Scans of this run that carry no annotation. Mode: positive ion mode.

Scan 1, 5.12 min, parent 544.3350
m/z	intensity
86.0477	0.050
104.0638	0.354
146.9466	0.266
195.0588	0.060
339.2755	0.180
340.2790	0.050
461.1949	0.050
485.2587	1.000
486.2643	0.289
541.2693	0.047
541.3522	0.040
542.2553	0.041
544.3376	0.207

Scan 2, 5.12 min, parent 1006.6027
m/z	intensity
104.0641	0.013
195.0592	0.017
293.1635	0.009
295.1867	0.012
320.1459	0.015
377.1789	0.009
406.2604	0.010
457.2066	0.020
477.3027	0.010
507.1921	0.009
519.3504	0.015
520.2983	0.010
544.3335	0.016
570.3328	0.011
571.3337	0.019
572.3448	0.015
573.3638	0.010
576.3705	0.013
647.2867	0.011
647.4212	0.011
665.4317	0.012
670.4047	0.017
671.4191	0.012
893.5111	0.033
894.5226	0.010
1003.5964	0.023
1004.5861	0.017
1006.6052	1.000

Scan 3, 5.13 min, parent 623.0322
m/z	intensity
331.9387	0.108
351.9470	0.045
393.9606	0.157
413.9680	0.121
415.9665	0.077
455.9822	0.114
457.9759	0.056
475.9876	0.111
477.9825	0.263
540.0031	0.758
541.0058	0.076
558.0153	0.265
559.0142	0.040
623.0314	1.000

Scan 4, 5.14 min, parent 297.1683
m/z	intensity
79.0050	0.150
80.9856	0.149
91.0088	0.312
93.0244	0.213
105.0272	0.739
117.0300	0.488
119.0459	0.371
121.0252	0.736
129.0308	0.135
131.0487	0.445
133.0276	0.725
133.0642	0.158
134.9660	0.163
135.0428	0.355
143.0495	0.271
145.0300	1.000
145.0652	0.416
147.0464	0.878
155.0536	0.143
157.0671	0.242
159.0475	0.180
169.0689	0.178
171.0498	0.137
181.0721	0.199
195.0877	0.201
251.1236	0.183
279.1571	0.178
297.1698	0.438

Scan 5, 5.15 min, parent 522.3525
m/z	intensity
86.0495	0.031
104.0648	0.130
124.9603	0.052
184.0444	1.000
185.0491	0.035
339.2787	0.033
504.3426	0.034
522.3495	0.135

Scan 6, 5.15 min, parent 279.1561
m/z	intensity
81.0214	0.086
91.0081	0.062
93.0233	0.054
95.0392	0.075
105.0267	0.157
107.0425	0.062
109.0600	0.091
116.9458	0.052
117.0289	0.072
119.0459	0.131
129.0317	0.062
131.0117	1.000
131.0496	0.050
132.0159	0.090
133.0308	0.097
133.0626	0.075
143.0488	0.074
145.0296	0.145
147.0438	0.060
147.0824	0.269
157.0330	0.163
171.0470	0.071
173.0659	0.121
183.0519	0.177
197.0678	0.100
209.0672	0.095
223.0860	0.144
279.1567	0.068

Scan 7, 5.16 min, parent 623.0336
m/z	intensity
195.0607	0.056
269.9166	0.039
289.9236	0.051
331.9393	0.080
333.9361	0.041
351.9500	0.041
393.9613	0.139
413.9661	0.120
415.9658	0.081
455.9800	0.117
475.9890	0.133
477.9840	0.237
540.0042	0.773
541.0052	0.089
558.0143	0.307
623.0327	1.000

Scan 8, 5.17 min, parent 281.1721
m/z	intensity
79.0040	0.062
81.0217	0.056
91.0089	0.216
93.0261	0.078
105.0271	0.468
117.0308	0.066
119.0449	0.322
121.0266	0.086
129.0313	0.073
131.0116	0.270
133.0279	0.292
143.0493	0.068
145.0309	0.052
145.0653	0.120
147.0452	0.097
147.0816	1.000
148.0862	0.158
157.0318	0.104
159.0474	0.076
171.0488	0.070
171.0856	0.064
173.0654	0.316
174.0683	0.054
185.0670	0.069
187.0822	0.070
199.0846	0.084
199.1212	0.059
281.1718	0.303

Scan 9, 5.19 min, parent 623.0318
m/z	intensity
331.9389	0.108
351.9468	0.066
393.9590	0.159
413.9678	0.114
415.9624	0.090
455.9781	0.162
457.9792	0.050
461.2049	0.063
475.9872	0.162
477.9829	0.328
540.0016	0.847
541.0060	0.083
558.0134	0.312
623.0322	1.000

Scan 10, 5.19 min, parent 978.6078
m/z	intensity
155.0470	0.034
239.1517	0.036
263.1922	0.222
264.1925	0.042
275.1938	0.097
319.1866	1.000
320.1458	0.188
320.1889	0.228
321.1447	0.040
377.1757	0.034
432.2774	0.067
433.2356	0.042
461.1953	0.031
545.3682	0.172
546.3725	0.045
658.4556	0.119
659.4573	0.059
909.5464	0.061
975.6018	0.051
976.5789	0.037
978.6076	0.465

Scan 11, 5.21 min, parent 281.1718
m/z	intensity
91.0088	0.164
93.0251	0.120
105.0271	0.577
106.0314	0.072
107.0420	0.068
119.0458	0.342
121.0260	0.120
129.0325	0.072
131.0123	0.149
131.0504	0.065
133.0270	0.165
145.0296	0.126
147.0456	0.251
147.0821	1.000
157.0317	0.085
157.0665	0.062
159.0481	0.078
169.0727	0.063
171.0474	0.065
173.0652	0.405
174.0674	0.056
175.0818	0.058
187.0824	0.082
197.0687	0.056
199.0856	0.057
199.1198	0.072
279.0939	0.058
281.1716	0.254

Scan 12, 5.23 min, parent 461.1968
m/z	intensity
95.9995	0.041
109.0593	0.043
134.9650	0.046
160.0430	0.509
161.0453	0.051
164.0383	0.049
182.0538	0.105
194.9734	0.049
195.0574	0.067
197.0999	0.046
259.0757	0.041
263.1558	0.050
339.2741	0.062
401.2158	0.045
458.1580	0.053
459.1955	0.054
459.2430	0.057
459.3232	0.105
461.1955	1.000

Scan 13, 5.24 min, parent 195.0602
m/z	intensity
83.0124	0.065
108.9972	0.039
110.0296	0.255
123.0038	0.128
138.0300	1.000
139.0323	0.065
195.0601	0.297

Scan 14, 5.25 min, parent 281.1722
m/z	intensity
93.0259	0.129
105.0261	0.297
109.0556	0.106
117.0287	0.094
119.0463	0.392
121.0259	0.115
129.0330	0.070
131.0124	0.355
131.0465	0.086
133.0273	0.188
145.0291	0.134
147.0423	0.182
147.0821	1.000
148.0864	0.068
148.9889	0.270
157.0675	0.090
160.0448	0.106
171.0850	0.064
173.0657	0.381
174.0668	0.081
183.0487	0.066
185.0652	0.080
195.0590	0.069
197.0698	0.095
207.0924	0.071
213.0991	0.094
239.1219	0.098
281.1722	0.249

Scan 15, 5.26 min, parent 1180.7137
m/z	intensity
182.0915	0.022
195.0554	0.014
295.1835	0.037
320.1454	0.014
353.1632	0.017
394.2566	0.021
477.3063	0.031
478.3122	0.026
576.3762	0.016
577.3815	0.040
600.3629	0.018
648.3306	0.015
648.4184	0.025
762.5078	0.014
961.4114	0.014
1082.9768	0.014
1177.6646	0.019
1178.6804	0.045
1180.7084	1.000

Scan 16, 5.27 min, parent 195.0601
m/z	intensity
83.0124	0.057
108.9976	0.032
110.0294	0.243
123.0035	0.143
138.0298	1.000
139.0329	0.063
195.0602	0.282

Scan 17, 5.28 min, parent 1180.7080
m/z	intensity
184.0442	0.011
295.1825	0.021
395.2667	0.012
409.2289	0.012
477.2998	0.019
576.3735	0.017
577.3770	0.012
578.3863	0.011
585.3342	0.016
648.4113	0.023
758.4476	0.013
874.5921	0.016
875.5970	0.012
1177.5757	0.018
1177.6989	0.014
1178.5667	0.019
1178.6873	0.015
1180.7069	1.000

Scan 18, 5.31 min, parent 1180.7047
m/z	intensity
86.0482	0.015
193.0561	0.013
195.0635	0.028
394.2715	0.014
433.2244	0.012
477.2959	0.017
479.3055	0.013
499.2569	0.015
555.3003	0.016
576.3770	0.024
577.3777	0.039
599.2421	0.013
647.4216	0.013
648.4104	0.026
1012.5292	0.012
1177.6519	0.016
1178.6707	0.021
1180.7076	1.000

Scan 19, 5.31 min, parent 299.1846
m/z	intensity
105.0269	0.423
106.0304	0.089
107.0429	0.309
109.0582	0.153
119.0456	0.335
131.0472	0.129
133.0633	0.118
134.9652	0.206
143.0502	0.163
145.0667	1.000
146.0708	0.176
147.0835	0.099
155.0513	0.127
157.0703	0.104
159.0856	0.102
161.0996	0.113
163.0805	0.194
169.0700	0.543
170.0739	0.209
183.0857	0.186
191.0782	0.402
197.1047	0.285
225.1415	0.661
226.1459	0.196
243.1190	0.113
253.1754	0.237
282.2624	0.177
299.1850	0.421

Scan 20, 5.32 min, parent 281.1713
m/z	intensity
81.0222	0.078
91.0098	0.075
105.0266	0.541
106.0314	0.060
109.0579	0.119
119.0451	0.172
128.0249	0.093
129.0296	0.057
131.0111	0.267
131.0520	0.060
133.0268	0.194
133.0642	0.067
134.0310	0.076
135.0789	0.080
143.0504	0.082
145.0285	0.057
145.0656	0.058
147.0822	1.000
148.0825	0.060
148.9884	0.381
157.0305	0.088
159.0475	0.089
160.0401	0.077
173.0667	0.279
183.0537	0.077
219.0979	0.057
263.1644	0.083
281.1712	0.237

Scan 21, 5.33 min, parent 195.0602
m/z	intensity
83.0125	0.074
108.9979	0.036
110.0294	0.245
123.0035	0.135
138.0298	1.000
139.0328	0.066
195.0602	0.285

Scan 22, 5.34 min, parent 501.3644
m/z	intensity
160.0432	1.000
161.0467	0.120
465.3410	0.037
483.3526	0.166
484.3528	0.060

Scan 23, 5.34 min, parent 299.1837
m/z	intensity
95.0414	0.125
105.0274	0.492
107.0433	0.345
119.0462	0.614
125.0557	0.115
131.0479	0.141
133.0645	0.157
143.0507	0.105
145.0663	1.000
146.0689	0.147
147.0810	0.157
155.0521	0.183
157.0662	0.116
159.0845	0.158
163.0799	0.287
169.0696	0.706
170.0747	0.116
171.0854	0.128
183.0868	0.291
191.0777	0.569
192.0820	0.104
197.1060	0.380
211.1214	0.126
225.1407	0.849
226.1440	0.128
243.1157	0.184
253.1743	0.369
299.1844	0.495

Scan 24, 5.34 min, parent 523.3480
m/z	intensity
124.9607	0.037
184.0445	1.000
185.0442	0.046
523.3467	0.564

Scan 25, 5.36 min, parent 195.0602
m/z	intensity
83.0124	0.065
108.9975	0.045
110.0296	0.258
123.0036	0.137
138.0299	1.000
139.0329	0.058
195.0602	0.286

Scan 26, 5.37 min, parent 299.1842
m/z	intensity
93.0244	0.090
105.0273	0.239
107.0434	0.227
119.0451	0.397
125.0571	0.084
131.0488	0.095
133.0638	0.122
145.0662	1.000
146.0689	0.090
153.0572	0.056
155.0514	0.097
157.0697	0.091
159.0855	0.083
163.0798	0.169
169.0700	0.477
170.0741	0.094
171.0867	0.078
183.0878	0.147
191.0779	0.408
195.0891	0.068
197.1048	0.257
211.1237	0.113
225.1407	0.637
226.1429	0.150
243.1151	0.096
253.1722	0.187
271.1469	0.061
299.1838	0.301

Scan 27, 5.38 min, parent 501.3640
m/z	intensity
160.0432	1.000
161.0463	0.115
438.2095	0.052
466.3285	0.032
483.3520	0.175
484.3511	0.049
485.3472	0.035
499.2608	0.034

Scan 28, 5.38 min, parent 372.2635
m/z	intensity
69.9785	0.039
73.9740	0.124
81.0206	0.079
83.0374	0.042
87.9916	0.229
95.0389	0.070
98.9629	0.046
109.0580	0.086
115.9927	0.189
133.0665	0.039
134.0071	1.000
195.0607	0.038
210.1169	0.039
257.2438	0.040
370.1329	0.060

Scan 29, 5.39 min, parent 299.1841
m/z	intensity
91.0076	0.080
93.0242	0.091
105.0262	0.228
107.0425	0.321
119.0446	0.401
120.0488	0.087
121.0604	0.080
130.0398	0.083
131.0490	0.135
133.0630	0.137
134.9659	0.167
145.0659	1.000
146.0697	0.141
147.0802	0.102
155.0528	0.123
159.0846	0.153
163.0804	0.199
169.0702	0.556
173.1006	0.099
183.0888	0.142
191.0777	0.318
197.1048	0.259
198.1095	0.114
225.1400	0.752
243.1136	0.107
253.1727	0.187
271.1483	0.108
299.1851	0.301

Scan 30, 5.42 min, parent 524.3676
m/z	intensity
86.0488	0.052
104.0644	0.215
124.9608	0.050
184.0442	1.000
185.0482	0.073
341.2927	0.038
506.3559	0.043
524.3673	0.167

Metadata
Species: Pseudomonas fluorescens
Acquired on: impact HD
Sample: time: day 2; material: ground coffee culture extract; extract: 50% methanol in water
Project: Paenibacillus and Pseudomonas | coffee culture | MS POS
